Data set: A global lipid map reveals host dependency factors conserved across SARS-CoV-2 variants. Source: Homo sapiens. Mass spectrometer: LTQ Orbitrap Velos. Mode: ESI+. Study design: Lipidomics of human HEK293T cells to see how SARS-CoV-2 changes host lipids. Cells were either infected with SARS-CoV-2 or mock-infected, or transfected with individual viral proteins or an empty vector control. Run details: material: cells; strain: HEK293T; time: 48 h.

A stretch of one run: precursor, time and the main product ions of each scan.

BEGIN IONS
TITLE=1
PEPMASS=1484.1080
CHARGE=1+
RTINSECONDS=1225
575.5341 20
736.0673 44
740.7275 13
745.6501 37
746.6509 28
748.7374 43
749.8206 60
750.5703 100
769.7898 13
1112.3943 70
1116.9531 3
1438.1229 14
END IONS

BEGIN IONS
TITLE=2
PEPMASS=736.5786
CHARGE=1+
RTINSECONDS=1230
184.0742 100
185.0778 24
186.0786 10
END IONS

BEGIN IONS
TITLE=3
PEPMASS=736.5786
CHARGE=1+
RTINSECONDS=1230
184.0565 100
185.1009 27
186.0842 11
END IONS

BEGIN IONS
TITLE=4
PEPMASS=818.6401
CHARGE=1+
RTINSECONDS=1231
184.0103 100
480.4329 4
578.4198 14
633.6356 4
677.6340 12
760.6537 61
END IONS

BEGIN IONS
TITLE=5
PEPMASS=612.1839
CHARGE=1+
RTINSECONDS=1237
91.0577 13
149.0456 23
221.0854 23
239.0961 26
285.0109 28
287.0085 19
299.0630 24
301.0605 20
355.0715 68
356.0721 50
357.0695 100
402.9843 13
417.0370 13
420.9958 13
END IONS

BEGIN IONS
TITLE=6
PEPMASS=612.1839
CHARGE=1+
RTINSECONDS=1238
221.0766 7
222.1681 3
223.0741 3
267.0452 3
281.0516 5
282.1343 3
283.0634 5
355.0870 66
356.0951 50
357.0931 100
371.0991 2
373.0993 4
578.5250 3
579.1721 7
END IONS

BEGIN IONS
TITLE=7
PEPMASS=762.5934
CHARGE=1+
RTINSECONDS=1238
184.0743 100
185.0779 46
186.0786 48
187.0822 12
END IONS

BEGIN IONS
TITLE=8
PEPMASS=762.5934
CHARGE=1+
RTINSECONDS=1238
184.0085 100
185.0074 54
186.0153 60
186.9967 15
END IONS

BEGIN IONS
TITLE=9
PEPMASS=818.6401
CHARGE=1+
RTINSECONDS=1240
184.0916 13
633.5863 12
677.5735 9
758.7158 4
760.5543 100
END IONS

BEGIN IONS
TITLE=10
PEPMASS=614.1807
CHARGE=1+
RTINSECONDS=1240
91.0578 12
149.0455 15
221.0855 15
223.0822 15
239.0962 13
241.0932 21
285.0115 13
287.0081 26
301.0609 25
355.0711 18
356.0724 25
357.0695 100
358.0697 44
359.0672 63
END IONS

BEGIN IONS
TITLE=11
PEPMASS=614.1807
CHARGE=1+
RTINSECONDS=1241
221.1198 3
223.1174 6
269.0337 3
282.0842 3
283.1405 6
355.0678 15
356.1022 33
357.0855 100
358.0911 48
359.0786 64
373.1988 4
375.1458 5
580.0307 3
581.1196 11
END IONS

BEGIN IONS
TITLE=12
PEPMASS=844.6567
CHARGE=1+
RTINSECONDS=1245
184.1124 15
658.7725 2
659.7039 57
703.6988 3
786.6287 100
END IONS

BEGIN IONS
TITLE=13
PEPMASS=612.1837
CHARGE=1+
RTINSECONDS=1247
91.0578 11
149.0457 17
221.0855 22
239.0961 22
285.0109 20
287.0087 18
299.0631 18
301.0607 19
355.0717 58
356.0723 36
357.0695 100
402.9846 11
417.0355 13
420.9955 13
END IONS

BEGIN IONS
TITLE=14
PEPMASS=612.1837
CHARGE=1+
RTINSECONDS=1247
221.1504 5
223.1365 3
269.0090 2
281.1224 5
283.1635 2
355.0610 59
356.0703 44
357.0858 100
371.1569 3
373.0852 4
416.8653 2
579.1340 6
END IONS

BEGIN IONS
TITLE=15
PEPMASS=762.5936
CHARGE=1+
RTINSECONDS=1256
184.0654 100
185.0522 21
186.0511 6
480.2946 2
506.2853 4
718.5766 4
719.6490 4
762.6008 14
END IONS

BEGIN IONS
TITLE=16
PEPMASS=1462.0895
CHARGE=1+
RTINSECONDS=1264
577.9158 12
603.6577 100
717.2365 4
718.5219 37
744.3497 54
END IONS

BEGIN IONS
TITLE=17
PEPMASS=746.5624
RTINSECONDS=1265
125.0003 3
176.9929 26
184.0740 100
185.0771 10
198.0900 8
265.2551 3
266.2574 2
323.9937 2
526.0186 2
570.5510 8
592.5319 7
603.5369 7
604.5411 12
605.5430 77
END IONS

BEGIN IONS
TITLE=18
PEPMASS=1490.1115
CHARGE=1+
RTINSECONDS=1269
603.5744 46
604.6974 100
605.6825 58
734.0447 10
744.0398 6
744.7220 67
745.8159 60
771.8383 13
772.6958 6
774.5060 26
786.5463 5
END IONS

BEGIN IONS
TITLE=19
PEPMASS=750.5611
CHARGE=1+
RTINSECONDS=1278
146.9826 3
184.0742 100
185.0778 23
186.0786 8
END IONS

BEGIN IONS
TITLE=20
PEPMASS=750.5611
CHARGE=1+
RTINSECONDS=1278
184.1065 100
185.1238 19
186.1326 4
359.2906 4
364.4244 4
387.4308 5
390.3755 4
392.3492 18
609.6815 4
625.6244 11
626.6702 14
663.3983 10
706.5977 25
707.5626 15
END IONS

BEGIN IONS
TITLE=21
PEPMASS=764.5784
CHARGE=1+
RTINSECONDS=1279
280.3092 4
361.3057 4
378.3020 100
387.3281 52
404.3533 15
623.6777 3
663.4777 2
746.6076 15
END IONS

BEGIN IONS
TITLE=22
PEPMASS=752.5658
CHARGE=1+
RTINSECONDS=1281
184.0791 3
186.0722 2
363.3075 32
364.2478 61
389.3498 33
390.2808 100
611.4783 39
693.6143 2
709.4792 3
734.5651 22
END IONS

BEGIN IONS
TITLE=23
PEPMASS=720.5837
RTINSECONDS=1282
184.0440 100
185.0536 25
186.1424 10
479.4020 2
480.3844 5
579.5707 8
END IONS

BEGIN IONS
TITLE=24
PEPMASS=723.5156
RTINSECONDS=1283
120.9667 27
133.0864 6
146.9821 45
184.0742 61
185.0782 22
186.0784 33
187.0817 7
265.2535 8
291.2345 6
577.5222 19
599.5015 29
603.5368 95
625.5198 100
680.4744 6
END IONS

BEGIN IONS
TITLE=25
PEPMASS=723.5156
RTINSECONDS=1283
184.0380 9
185.1216 4
186.1311 6
577.5223 3
599.5466 41
603.5626 11
608.4980 2
625.5318 100
626.1338 5
663.3931 2
664.4464 32
680.6456 4
706.5945 12
END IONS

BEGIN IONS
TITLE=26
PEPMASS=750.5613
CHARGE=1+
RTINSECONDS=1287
184.0741 100
185.0778 23
186.0787 10
707.4974 2
END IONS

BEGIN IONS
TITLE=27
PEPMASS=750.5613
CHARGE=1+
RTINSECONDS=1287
184.0792 100
185.0292 36
185.9915 7
364.3260 13
387.3505 17
390.2275 17
392.2415 16
462.5352 8
609.6680 8
626.5745 27
652.6558 14
663.3947 24
691.6504 9
707.6995 11
END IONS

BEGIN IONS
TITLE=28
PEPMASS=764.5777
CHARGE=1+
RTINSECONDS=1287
93.0701 4
95.0858 4
102.1281 23
119.0859 3
146.9826 6
184.0743 100
185.0778 15
186.0788 9
280.3007 5
359.2591 7
378.2774 6
387.2913 39
406.3085 3
640.5374 3
END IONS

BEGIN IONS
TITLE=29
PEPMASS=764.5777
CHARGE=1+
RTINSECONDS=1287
184.0905 37
185.1130 8
359.3677 12
361.3193 5
378.3460 100
387.3519 46
404.2926 14
406.4487 67
462.4651 5
579.7512 6
623.7596 9
640.5922 15
735.0176 6
746.7159 29
END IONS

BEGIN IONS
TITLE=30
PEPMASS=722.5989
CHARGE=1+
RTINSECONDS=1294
184.0363 100
185.0234 28
186.0068 11
END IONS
